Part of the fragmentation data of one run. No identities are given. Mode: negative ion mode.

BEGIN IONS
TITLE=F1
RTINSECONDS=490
550.487 54
551.588 17
564.492 100
565.474 30
568.423 6
578.583 4
592.513 8
606.502 3
618.678 8
633.250 7
641.503 8
645.667 3
646.660 25
649.667 29
699.417 5
END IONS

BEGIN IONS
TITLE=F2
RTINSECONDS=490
505.583 4
550.578 49
551.485 22
562.583 5
564.403 100
565.569 7
580.417 5
586.667 6
592.750 7
659.753 5
666.500 7
END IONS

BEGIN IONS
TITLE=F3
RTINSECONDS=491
550.474 87
551.434 21
564.451 100
565.546 26
566.512 12
593.732 14
598.417 7
646.588 6
647.833 4
650.334 5
END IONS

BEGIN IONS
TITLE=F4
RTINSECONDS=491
550.511 83
551.567 20
564.431 100
565.496 15
646.439 12
669.333 5
674.167 7
697.348 10
END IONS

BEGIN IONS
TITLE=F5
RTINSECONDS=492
537.283 8
550.426 69
551.389 11
564.579 100
565.553 9
571.084 4
646.757 14
648.667 4
649.334 3
END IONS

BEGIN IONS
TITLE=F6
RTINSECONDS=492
550.501 85
551.450 4
552.458 11
553.667 10
564.473 100
565.432 62
566.151 19
630.334 3
646.464 10
647.755 15
664.417 7
END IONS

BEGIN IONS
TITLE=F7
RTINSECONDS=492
507.167 8
550.489 54
551.394 24
564.485 100
565.587 21
594.252 5
594.833 6
635.917 6
644.835 14
646.618 26
649.835 15
657.417 9
677.417 6
END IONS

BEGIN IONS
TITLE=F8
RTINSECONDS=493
503.333 3
509.583 4
519.000 4
535.584 11
536.583 3
539.229 3
550.420 75
551.532 13
552.586 4
564.309 100
565.634 21
566.500 6
579.584 7
592.677 4
593.480 5
646.608 26
660.417 3
END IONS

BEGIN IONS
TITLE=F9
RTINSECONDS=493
550.486 76
551.668 24
562.348 8
564.461 100
565.561 9
566.461 27
572.250 4
592.750 33
601.251 6
632.588 5
636.085 22
639.333 3
643.750 9
646.502 14
647.667 10
653.667 7
662.333 4
END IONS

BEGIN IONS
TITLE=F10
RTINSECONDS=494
514.510 15
535.167 7
536.167 7
547.500 4
550.502 91
551.411 22
555.083 7
564.441 100
565.580 23
583.585 19
644.418 16
646.580 33
699.174 14
END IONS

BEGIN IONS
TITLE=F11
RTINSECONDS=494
536.583 9
538.002 4
550.427 85
551.711 11
564.462 100
565.593 13
566.167 5
582.333 3
606.500 3
620.333 7
631.204 6
646.713 14
647.676 18
648.583 6
END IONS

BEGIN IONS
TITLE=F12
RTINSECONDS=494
550.544 31
551.408 7
564.495 100
565.555 27
606.584 5
646.683 19
664.917 5
END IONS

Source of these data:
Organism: Mus musculus
MS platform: TSQ Altis
Treatment: control diet (OpenStandard Diet)
Material: cerebrum (brain)
Sample: sample source: Cerebrum; chromatography: None (Direct infusion)
Project: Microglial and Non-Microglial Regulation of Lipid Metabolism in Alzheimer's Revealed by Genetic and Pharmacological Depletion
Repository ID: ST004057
